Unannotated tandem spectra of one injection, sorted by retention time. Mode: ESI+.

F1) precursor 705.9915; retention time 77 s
Dominant (>40%):
644.0159
Intermediate (10-40%):
602.0199 / 646.0320 / 397.0268
Minor (<10%):
275.1637 / 330.9087 / 526.8524 / 640.0750 / 644.9991 / 536.9161 / 603.0198 / 302.0275 / 611.0495 / 209.0442 / 247.9332 / 253.0127 / 482.0881 / 697.9927 / 242.9300 / 250.7890 / 287.9498 / 476.9723

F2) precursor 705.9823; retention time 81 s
Dominant (>40%):
705.9814 / 644.0120
Intermediate (10-40%):
602.0321 / 645.0159
Minor (<10%):
622.0266 / 372.7927 / 651.6729 / 392.9574 / 678.0060 / 685.9678 / 88.1118 / 639.2932 / 455.9966 / 214.8859 / 291.9384 / 499.9931 / 562.0250 / 565.7760 / 583.0104 / 593.0020 / 564.9124 / 602.6601

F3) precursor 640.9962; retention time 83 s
Dominant (>40%):
535.1188 / 602.0247 / 447.7321 / 585.4526 / 220.0811 / 158.9295 / 489.0933 / 599.9634 / 395.9775 / 620.9320 / 186.9626 / 455.9959 / 387.3096 / 463.7133 / 620.5975
Intermediate (10-40%):
309.2326 / 460.9786 / 525.1547 / 519.0006 / 538.0253 / 585.2170 / 515.7455

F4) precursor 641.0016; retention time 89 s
Dominant (>40%):
641.0023 / 602.0280
Intermediate (10-40%):
182.9656 / 508.0823 / 367.8473 / 327.0570 / 334.9563 / 619.9753 / 455.9758 / 365.2324 / 582.0089 / 603.0236 / 528.1883 / 555.9802 / 223.0359 / 481.9970 / 518.0074 / 576.7406 / 581.8504 / 624.7095 / 397.9583 / 241.9412

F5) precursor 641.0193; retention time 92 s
Dominant (>40%):
602.0274 / 582.0169 / 457.0260
Intermediate (10-40%):
629.5001 / 312.8065 / 578.8652 / 507.8845 / 328.9962 / 354.1718 / 461.1453 / 335.8998 / 398.8373 / 514.8668 / 432.9216 / 246.9241 / 518.2130 / 311.9481 / 403.1187 / 540.0004 / 556.7469 / 523.9655

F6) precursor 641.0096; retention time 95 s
Dominant (>40%):
641.0056
Intermediate (10-40%):
602.0379 / 329.1026 / 601.3073 / 393.9615 / 289.9543 / 408.0338 / 534.9303 / 563.0009 / 397.9628 / 637.9672 / 329.0029 / 588.8339 / 149.9494 / 577.9724 / 269.9609 / 515.9371 / 562.0068 / 625.7983 / 518.0233 / 582.0071 / 351.9612

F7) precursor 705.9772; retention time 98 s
Dominant (>40%):
705.9818 / 644.0101
Intermediate (10-40%):
645.0058 / 602.0249 / 414.9640 / 455.9865
Minor (<10%):
397.0350 / 622.0841 / 290.9309 / 446.1233 / 499.9944 / 685.9628 / 405.9126 / 582.0154 / 588.4445 / 639.4682 / 337.2067 / 548.9440 / 535.8622 / 83.0206 / 530.0792 / 539.9907

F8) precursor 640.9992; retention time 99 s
Dominant (>40%):
640.9998
Intermediate (10-40%):
374.9256 / 435.9758 / 477.8101 / 295.9385 / 497.5997 / 617.9846 / 518.0010 / 532.9674 / 537.9995 / 539.9995 / 603.0195 / 419.9942 / 602.0205 / 206.1200 / 622.0299 / 602.6992 / 458.9074 / 547.8326 / 415.9129 / 631.2429 / 323.2214

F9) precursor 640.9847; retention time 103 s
Dominant (>40%):
602.0205
Intermediate (10-40%):
582.0206 / 622.0220 / 469.8274 / 392.8856 / 603.0048 / 555.2173 / 286.9292 / 398.8189 / 214.9286 / 478.8155 / 583.0158 / 540.0016 / 183.0085 / 518.2040 / 597.9545 / 617.9760 / 599.9510 / 453.9888 / 414.7857 / 583.2632

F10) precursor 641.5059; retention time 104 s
Dominant (>40%):
602.0145 / 641.5045 / 582.0146 / 517.9957
Intermediate (10-40%):
532.8116 / 639.9522 / 562.0165 / 516.0121 / 422.9129 / 561.9796 / 504.7733 / 622.0101 / 265.9812 / 561.4041 / 569.0247 / 455.9872 / 603.0272 / 245.9352

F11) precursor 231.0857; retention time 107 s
Dominant (>40%):
231.0830
Minor (<10%):
156.8961 / 154.8980 / 229.1199 / 174.9783 / 194.9550

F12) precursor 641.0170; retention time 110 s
Dominant (>40%):
602.0240
Intermediate (10-40%):
583.0005 / 541.0018 / 311.9459 / 597.9766 / 610.8883 / 318.0009 / 405.1067 / 280.9808 / 296.9448 / 492.8128 / 582.0051 / 491.7859 / 491.3285 / 192.9691 / 244.8747 / 413.0954 / 539.9826 / 601.1225

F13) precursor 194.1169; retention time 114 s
Dominant (>40%):
194.1187
Intermediate (10-40%):
137.0605
Minor (<10%):
151.9726 / 164.9518 / 185.1061 / 170.9568 / 165.0249 / 134.9388 / 171.9614

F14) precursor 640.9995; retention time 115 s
Dominant (>40%):
641.0074
Intermediate (10-40%):
602.0142 / 239.0386 / 331.9735 / 560.9808 / 288.8805 / 462.9082 / 181.0395 / 229.9241 / 522.0102 / 253.9279 / 414.1676 / 455.9795 / 514.9736 / 617.9786 / 224.9579 / 573.9915 / 268.9131 / 365.9592 / 371.9622 / 246.9231 / 562.0032

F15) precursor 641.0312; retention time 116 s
Dominant (>40%):
602.0163 / 542.0079 / 603.0286 / 290.0189 / 573.9705
Intermediate (10-40%):
284.0705 / 519.9947 / 544.5625 / 379.9669 / 597.9685 / 601.9774 / 393.9853 / 310.9584 / 430.8146 / 455.9887 / 596.0760 / 365.8872 / 560.9514 / 620.9571 / 523.0037

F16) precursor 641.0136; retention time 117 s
Dominant (>40%):
641.0049 / 602.0055 / 562.0032
Intermediate (10-40%):
603.0406 / 539.9908 / 309.0018 / 582.8713 / 507.9229 / 326.0041 / 433.1219 / 197.0055 / 212.9168 / 540.0349 / 521.9894 / 582.0132 / 222.9839 / 345.8847 / 366.9256 / 608.9832 / 637.9966 / 224.9592 / 476.9887

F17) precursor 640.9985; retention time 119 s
Dominant (>40%):
602.0214
Intermediate (10-40%):
539.9999 / 298.1493 / 480.9899 / 567.7837 / 474.0814 / 529.2647 / 603.0292 / 398.9731 / 435.8156 / 148.9559 / 562.0320 / 466.4194 / 129.0695 / 439.9731 / 472.7754 / 477.9857 / 517.9808 / 554.9537 / 617.4525 / 500.0222 / 559.9609

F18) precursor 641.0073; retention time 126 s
Dominant (>40%):
641.0048
Intermediate (10-40%):
602.0239 / 435.9778 / 603.0179
Minor (<10%):
637.6273 / 182.9320 / 576.3795 / 456.9624 / 518.0058 / 500.0049 / 535.8073 / 543.1702 / 538.0029 / 442.7570 / 617.8687 / 334.0666 / 377.1844 / 343.1523 / 497.9924 / 177.9422 / 222.9826 / 226.9780

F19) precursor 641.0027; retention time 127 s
Dominant (>40%):
602.0189 / 640.9982
Intermediate (10-40%):
352.0217 / 603.0689 / 492.8556 / 294.9490 / 125.9955 / 351.9653 / 415.9621 / 165.9983 / 538.0070 / 600.1304 / 144.9706 / 359.1221 / 447.9815 / 141.0991 / 472.4178 / 583.0154 / 599.9623 / 464.9680 / 335.9881 / 561.9880

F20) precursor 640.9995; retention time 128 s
Dominant (>40%):
603.0160 / 391.9674 / 582.0168 / 595.3570 / 601.9051 / 602.0192 / 193.0631 / 315.9745 / 392.9661 / 424.9060 / 176.0685 / 275.9513 / 289.9416 / 250.9401 / 413.9852 / 578.1920
Intermediate (10-40%):
241.0154 / 594.5831 / 519.9926 / 230.9614 / 263.9503 / 328.9859

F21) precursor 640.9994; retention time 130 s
Dominant (>40%):
641.0034
Intermediate (10-40%):
602.0334 / 603.0285 / 453.9836 / 588.4355 / 287.1398 / 521.4783 / 488.6890
Minor (<10%):
518.0213 / 585.1817 / 392.0727 / 274.9306 / 272.9287 / 373.9726 / 497.3136 / 637.8859 / 391.8260 / 458.1653 / 637.9373 / 297.8972 / 353.9689 / 409.1192

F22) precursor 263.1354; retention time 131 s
Dominant (>40%):
261.1342 / 263.1390
Intermediate (10-40%):
109.1026 / 196.0273 / 245.0561

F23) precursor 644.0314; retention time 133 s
Dominant (>40%):
641.0058 / 641.4904
Intermediate (10-40%):
185.9505 / 525.0521 / 453.9277 / 502.9602 / 541.0181 / 479.9821 / 582.0200 / 294.9749 / 416.8390 / 288.9299 / 458.4532 / 641.9355 / 489.9981 / 534.4277 / 562.0096 / 290.9360 / 291.9412 / 499.1171 / 622.0461 / 412.9773

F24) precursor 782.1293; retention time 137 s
Dominant (>40%):
144.0805 / 161.1061
Intermediate (10-40%):
622.0340 / 162.1097 / 140.1057 / 524.5110
Minor (<10%):
716.5165 / 697.2239 / 288.9326 / 671.8329 / 271.9318 / 480.8225 / 694.9047 / 315.0631 / 642.6504 / 649.3722 / 658.5225 / 290.9510 / 511.9543 / 270.9989 / 359.1278 / 648.1696

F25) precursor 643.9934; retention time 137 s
Dominant (>40%):
602.0237 / 641.0024 / 562.0142 / 641.5169 / 391.1579 / 582.0092 / 641.9960 / 120.9779 / 541.0311
Intermediate (10-40%):
245.9059 / 380.9619 / 495.7784 / 522.0131 / 252.9248 / 295.0212 / 547.0934 / 376.8103 / 415.9594 / 499.0261 / 511.9275 / 156.9802 / 350.9414

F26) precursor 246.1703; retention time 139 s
Dominant (>40%):
246.1714
Intermediate (10-40%):
228.8811 / 85.0248 / 172.0824 / 230.0756
Minor (<10%):
156.0770 / 163.1449 / 226.9112 / 130.0473 / 204.9946 / 208.9577 / 122.0586 / 145.0676 / 188.1036 / 222.9811 / 181.0814 / 146.0587

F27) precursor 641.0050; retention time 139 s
Dominant (>40%):
641.0029 / 602.0268
Intermediate (10-40%):
600.6514 / 603.0182 / 291.9547 / 292.9404 / 448.1149 / 309.0763 / 388.9673 / 519.9985 / 545.0646 / 250.9099 / 133.1032 / 265.0946 / 270.0097 / 208.9568 / 558.8702 / 254.9289 / 337.9146 / 267.9358 / 481.9807 / 504.1243

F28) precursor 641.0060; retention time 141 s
Dominant (>40%):
641.0050
Intermediate (10-40%):
602.0239 / 131.0883 / 208.9336 / 312.7994 / 421.9514 / 371.1598 / 543.8852
Minor (<10%):
521.9582 / 539.0241 / 612.1692 / 626.7391 / 312.9403 / 305.9322 / 369.1731 / 494.0593 / 311.9504 / 562.0060 / 597.8052 / 446.9227 / 569.1290 / 254.9187

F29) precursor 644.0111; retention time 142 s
Dominant (>40%):
644.0125
Intermediate (10-40%):
641.0090 / 602.0229
Minor (<10%):
641.5090 / 542.0181 / 318.6819 / 266.9275 / 360.1748 / 642.0072 / 622.0372 / 480.1062 / 490.1983 / 638.9688 / 292.9090 / 188.0887 / 395.0327 / 635.9242 / 341.0445 / 640.0790 / 157.9692 / 351.9524 / 494.1169

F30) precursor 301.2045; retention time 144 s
Dominant (>40%):
283.1764
Intermediate (10-40%):
133.0853 / 89.0602 / 284.1806 / 177.1123
Minor (<10%):
195.1227 / 285.1781 / 239.1502 / 213.1089 / 108.9582 / 265.1518 / 286.2750 / 222.1390 / 161.0649 / 273.1180 / 178.1203 / 190.0023 / 231.0596 / 299.1053 / 179.1227 / 220.0367 / 284.2748

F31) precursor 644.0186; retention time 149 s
Dominant (>40%):
644.0095
Intermediate (10-40%):
641.0005 / 602.0244
Minor (<10%):
641.5082 / 477.9835 / 603.0278 / 517.0962 / 413.9946 / 420.2555 / 231.1178 / 352.0233 / 481.2829 / 569.2181 / 637.9544 / 395.9686 / 641.0510 / 355.2188 / 195.0826 / 207.9719 / 519.9942 / 364.9260 / 415.0966

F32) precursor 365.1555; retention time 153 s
Dominant (>40%):
363.1653 / 365.1563
Intermediate (10-40%):
305.1595
Minor (<10%):
319.1534 / 345.0818 / 316.0376 / 237.9744 / 107.9687 / 207.0963 / 293.8101 / 340.0274 / 340.2271 / 353.8312 / 201.8777 / 136.0761 / 326.0199 / 340.1128 / 331.0646 / 274.0575 / 124.9390 / 239.0838 / 309.0200

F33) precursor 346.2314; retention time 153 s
Dominant (>40%):
327.2000 / 89.0592 / 328.2032
Intermediate (10-40%):
133.0855 / 177.1114
Minor (<10%):
344.2337 / 134.0879 / 329.2172 / 220.9318 / 256.2412 / 299.0705 / 344.0200 / 90.0643 / 245.0709 / 283.1696 / 311.0696 / 243.0199 / 323.9561 / 329.7450 / 257.0934 / 245.1134 / 91.0750

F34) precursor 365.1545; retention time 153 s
Dominant (>40%):
363.1618
Intermediate (10-40%):
365.1563
Minor (<10%):
305.1560 / 306.1634 / 363.0991 / 339.2145 / 321.1578 / 122.0558 / 276.9897 / 307.1540 / 301.0379 / 149.0931 / 361.0300 / 315.0771 / 347.1610 / 243.1216 / 303.1595 / 305.1093 / 112.9923 / 202.9858

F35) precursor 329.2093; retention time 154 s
Dominant (>40%):
89.0584 / 327.2017 / 133.0850
Intermediate (10-40%):
177.1127 / 178.1181 / 151.0991 / 329.2074 / 283.1735
Minor (<10%):
167.0958 / 227.0129 / 298.0977 / 195.1166 / 90.0648 / 224.1582 / 311.9972 / 107.0678 / 237.8774 / 324.9559 / 207.1162 / 307.8943 / 122.0218 / 239.1482

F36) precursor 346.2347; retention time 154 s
Dominant (>40%):
327.1989 / 133.0856
Intermediate (10-40%):
89.0609 / 328.2085 / 177.1108 / 283.1761
Minor (<10%):
134.0866 / 239.1458 / 344.2217 / 177.0915 / 178.1113 / 221.1393 / 329.2112 / 81.9942 / 162.9880 / 221.8743 / 284.1671 / 243.0264 / 135.0908 / 339.2222 / 195.1240 / 260.1082

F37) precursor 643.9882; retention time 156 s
Dominant (>40%):
640.9985 / 602.0309
Intermediate (10-40%):
404.0844 / 290.9336 / 555.9652 / 566.2971 / 283.0885 / 559.1666 / 640.0081 / 301.9417 / 393.9651 / 526.0237 / 180.0980 / 297.9906 / 394.9616 / 414.9641 / 524.8397 / 576.8641 / 582.0109 / 219.0034 / 561.9955 / 601.9100

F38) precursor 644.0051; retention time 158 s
Dominant (>40%):
644.0092
Intermediate (10-40%):
641.0076 / 602.0266
Minor (<10%):
641.5014 / 642.0047 / 582.0294 / 641.4493 / 538.0107 / 407.0707 / 521.9963 / 599.0396 / 371.9684 / 427.8874 / 625.1133 / 443.1105 / 311.9564 / 420.2032 / 145.0172 / 310.0196 / 313.0157 / 509.9344 / 562.0309

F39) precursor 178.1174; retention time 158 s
Dominant (>40%):
92.0580 / 136.0148 / 119.0522 / 123.1168 / 176.1089 / 125.0024

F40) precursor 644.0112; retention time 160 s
Dominant (>40%):
644.0155 / 641.0085
Intermediate (10-40%):
602.0153 / 641.5150
Minor (<10%):
605.2770 / 475.9943 / 637.9754 / 581.1419 / 124.0856 / 159.1151 / 603.0190 / 582.1122 / 599.4328 / 640.9387 / 264.9302 / 393.0949 / 394.8257 / 498.7631 / 517.9953 / 398.1724 / 586.5712 / 298.0374

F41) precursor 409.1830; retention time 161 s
Dominant (>40%):
407.1891
Intermediate (10-40%):
409.1831
Minor (<10%):
349.1883 / 350.1883 / 138.9262 / 256.1346 / 358.2424 / 325.2523 / 350.8793 / 331.2094 / 342.9489 / 324.9842 / 327.8463 / 337.1016 / 222.9933 / 257.0614 / 346.9919 / 365.1337 / 233.1094 / 331.1150 / 346.1832 / 389.1527

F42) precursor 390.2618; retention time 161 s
Dominant (>40%):
371.2265
Intermediate (10-40%):
133.0857 / 89.0596 / 372.2305 / 177.1112 / 388.2567
Minor (<10%):
373.2353 / 134.0905 / 283.1702 / 221.1367 / 372.0598 / 327.2039 / 265.1619 / 266.1804 / 223.0483 / 374.2711 / 178.1134 / 187.0197 / 208.8652 / 304.9694 / 87.0432 / 268.0908

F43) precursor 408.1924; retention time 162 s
Dominant (>40%):
408.1947 / 349.1835
Intermediate (10-40%):
350.1883
Minor (<10%):
315.1520 / 375.0458 / 338.2144 / 83.0565 / 375.0829 / 213.1768 / 251.1358 / 378.0479 / 199.0798 / 218.0702 / 339.2160 / 264.1562 / 341.2057 / 383.9885 / 406.1941 / 133.9682 / 269.0966 / 248.9170 / 197.9630

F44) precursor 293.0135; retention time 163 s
Dominant (>40%):
293.0123
Minor (<10%):
128.1117 / 141.0950 / 259.0978 / 151.0375 / 97.1011 / 270.8797 / 234.1076 / 251.0862 / 229.9813 / 259.9915 / 202.1080 / 247.1411 / 244.0459 / 275.1076

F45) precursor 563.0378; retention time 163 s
Dominant (>40%):
293.0143
Intermediate (10-40%):
294.0145 / 295.0130
Minor (<10%):
271.0334 / 311.0252 / 292.9710 / 363.0063 / 344.9920 / 293.9776 / 290.0169 / 293.0625 / 432.7320 / 283.2742 / 156.0120 / 243.0816 / 296.0101 / 427.0877 / 189.1248 / 398.1426 / 487.5393 / 263.2002 / 277.9600

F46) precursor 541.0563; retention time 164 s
Dominant (>40%):
271.0322 / 156.0118
Intermediate (10-40%):
272.0349
Minor (<10%):
273.0271 / 116.0276 / 157.0152 / 158.0078 / 92.0489 / 108.0428 / 269.1368

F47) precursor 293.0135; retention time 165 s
Dominant (>40%):
293.0124
Minor (<10%):
108.0448 / 252.9657 / 109.9910 / 247.1499 / 192.1049 / 290.9528 / 157.0968 / 219.0979 / 238.9492 / 98.9758 / 149.9390 / 259.2377 / 274.1194 / 181.9236

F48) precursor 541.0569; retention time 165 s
Dominant (>40%):
271.0324 / 156.0119
Intermediate (10-40%):
273.0239
Minor (<10%):
272.0316 / 158.0041 / 271.1098 / 274.0313 / 143.1349 / 308.9756 / 259.1169 / 425.1111 / 157.0142 / 270.8885 / 303.9694 / 225.0448 / 492.0706 / 109.0458 / 314.9964 / 364.9997 / 364.0243 / 463.1668 / 539.2004

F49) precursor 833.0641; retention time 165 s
Dominant (>40%):
293.0141
Intermediate (10-40%):
294.0162 / 311.0261 / 295.0135
Minor (<10%):
563.0439 / 564.0319 / 292.7196 / 631.0621 / 564.0709 / 565.0210 / 776.0368 / 207.1683 / 734.3824 / 216.7619 / 297.0054 / 761.3480 / 709.8939 / 743.8472 / 785.1208 / 622.4760 / 199.9647 / 475.4964

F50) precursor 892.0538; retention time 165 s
Dominant (>40%):
622.0289 / 271.0286
Intermediate (10-40%):
156.0118 / 623.0389
Minor (<10%):
272.0337 / 314.9963 / 539.9990 / 273.0274 / 157.0140 / 717.5865 / 501.1494 / 849.6696 / 371.9684 / 104.1050 / 541.0419 / 744.0475 / 274.8482 / 578.6653 / 713.4160 / 133.9560 / 539.9222 / 621.8675

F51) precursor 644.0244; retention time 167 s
Dominant (>40%):
640.9987 / 602.0215
Intermediate (10-40%):
641.4946 / 428.0007 / 315.0237 / 526.0506 / 225.9910 / 642.0163 / 115.0329 / 248.9175 / 359.2463 / 641.2317 / 219.0273 / 603.0317 / 620.0145 / 622.0363 / 317.0042 / 418.9381 / 543.0531 / 562.0232 / 569.0457 / 285.1093

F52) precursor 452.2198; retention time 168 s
Dominant (>40%):
452.2182 / 393.2108
Intermediate (10-40%):
450.0597
Minor (<10%):
394.2175 / 450.3903 / 449.3802 / 367.0054 / 97.9924 / 278.1534 / 403.0268 / 246.1033 / 286.0956 / 345.1607 / 316.9759 / 287.1456 / 300.0803 / 414.4861 / 224.8988 / 191.0714 / 359.2444 / 417.0168 / 210.1101

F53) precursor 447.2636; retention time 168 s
Dominant (>40%):
429.2374
Intermediate (10-40%):
133.0853 / 89.0592 / 103.0398 / 177.1106 / 393.2097 / 430.2309 / 235.1192 / 147.0662 / 131.0701
Minor (<10%):
367.1891 / 315.0701 / 431.2349 / 202.1123 / 256.9892 / 178.1148 / 339.2028 / 359.2458 / 173.0071 / 103.0776 / 279.1467 / 207.0933

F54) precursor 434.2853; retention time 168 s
Dominant (>40%):
415.2562 / 89.0598
Intermediate (10-40%):
416.2557 / 432.2840 / 133.0867 / 177.1194
Minor (<10%):
221.1353 / 371.2294 / 417.2595 / 134.0866 / 327.2007 / 307.0438 / 309.1936 / 161.0979 / 297.1617 / 392.0038 / 216.0710 / 224.9811 / 397.2321 / 421.0810 / 371.1936 / 246.0649

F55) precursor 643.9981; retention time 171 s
Dominant (>40%):
641.0060
Intermediate (10-40%):
602.0469 / 319.0108 / 327.1742 / 475.7857 / 520.0214 / 269.9443 / 472.8712 / 525.6223 / 212.0225 / 364.1615 / 518.0244 / 640.5175 / 331.9377 / 407.3417 / 173.9662 / 228.9687 / 449.9051 / 564.3503 / 573.9213 / 561.2277 / 288.9209

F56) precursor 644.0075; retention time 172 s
Dominant (>40%):
644.0102
Intermediate (10-40%):
641.0093 / 602.0211 / 483.1718 / 640.9589
Minor (<10%):
358.0913 / 318.0778 / 466.3961 / 372.9492 / 425.1495 / 471.5138 / 641.1717 / 200.0670 / 268.9806 / 392.8111 / 419.4070 / 453.9635 / 156.0761 / 451.2279 / 639.9310 / 311.9444 / 603.0131

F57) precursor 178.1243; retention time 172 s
Dominant (>40%):
178.1222
Intermediate (10-40%):
119.0468 / 138.9872

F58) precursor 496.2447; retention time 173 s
Dominant (>40%):
496.2448 / 437.2361
Intermediate (10-40%):
494.7034
Minor (<10%):
310.0610 / 375.2440 / 484.8979 / 181.1203 / 438.2346 / 86.0953 / 158.9270 / 469.1417 / 200.0967 / 468.8477 / 275.1219 / 319.1031 / 458.1003 / 299.0273 / 369.9220 / 397.1820 / 439.2480 / 468.9836 / 493.2164

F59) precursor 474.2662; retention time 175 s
Dominant (>40%):
459.2816
Intermediate (10-40%):
103.0366 / 89.0589 / 177.1178 / 460.2763 / 371.2315 / 147.0673 / 90.0631 / 104.0428 / 278.9541 / 133.0868 / 428.2652 / 190.7812 / 191.0786 / 389.0241
Minor (<10%):
87.0376 / 415.2612 / 350.0271 / 398.2246 / 131.0739 / 311.2121 / 313.1970

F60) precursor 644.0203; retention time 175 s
Dominant (>40%):
641.0051
Intermediate (10-40%):
602.0238 / 582.0185 / 642.0014 / 459.9940 / 603.0387 / 577.9521 / 605.2263 / 489.9479 / 437.0796 / 498.0049 / 541.9944 / 554.0157 / 317.1836 / 374.9452 / 538.0219 / 227.9279 / 257.1677 / 408.4957 / 417.8628 / 604.0188 / 416.5078

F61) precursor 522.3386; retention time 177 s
Dominant (>40%):
503.3068 / 520.3335 / 89.0594
Intermediate (10-40%):
133.0848 / 504.3086 / 177.1133 / 505.3091
Minor (<10%):
221.1403 / 134.0894 / 522.3424 / 87.0438 / 265.1579 / 415.2585 / 353.2245 / 90.0639 / 107.0694 / 178.1159 / 222.1460 / 327.2048 / 213.1601 / 520.2167 / 459.2851

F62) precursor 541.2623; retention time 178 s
Dominant (>40%):
539.2678 / 541.2667
Intermediate (10-40%):
481.2675 / 229.1320 / 377.0143 / 413.0077
Minor (<10%):
313.2074 / 468.0102 / 161.0562 / 349.7406 / 453.3888 / 510.8176 / 497.0889 / 355.7219 / 387.1404 / 353.0850 / 357.2380 / 363.1191 / 372.1320 / 247.0111 / 322.9698 / 327.0854

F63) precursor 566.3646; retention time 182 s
Dominant (>40%):
564.3598 / 547.3319
Intermediate (10-40%):
89.0583 / 133.0857 / 548.3398
Minor (<10%):
177.1112 / 265.1715 / 175.0952 / 503.2962 / 327.1990 / 397.2434 / 459.2883 / 549.3516 / 283.1735 / 87.0463 / 266.1691 / 134.0863 / 221.1359 / 474.5190 / 117.0898 / 368.7322 / 223.1521

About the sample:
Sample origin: Homo sapiens
Acquired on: maXis
Study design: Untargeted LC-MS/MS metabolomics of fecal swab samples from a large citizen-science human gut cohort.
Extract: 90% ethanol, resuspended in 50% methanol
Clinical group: healthy
Material: feces
Study: AmericanGut3K dataset
MassIVE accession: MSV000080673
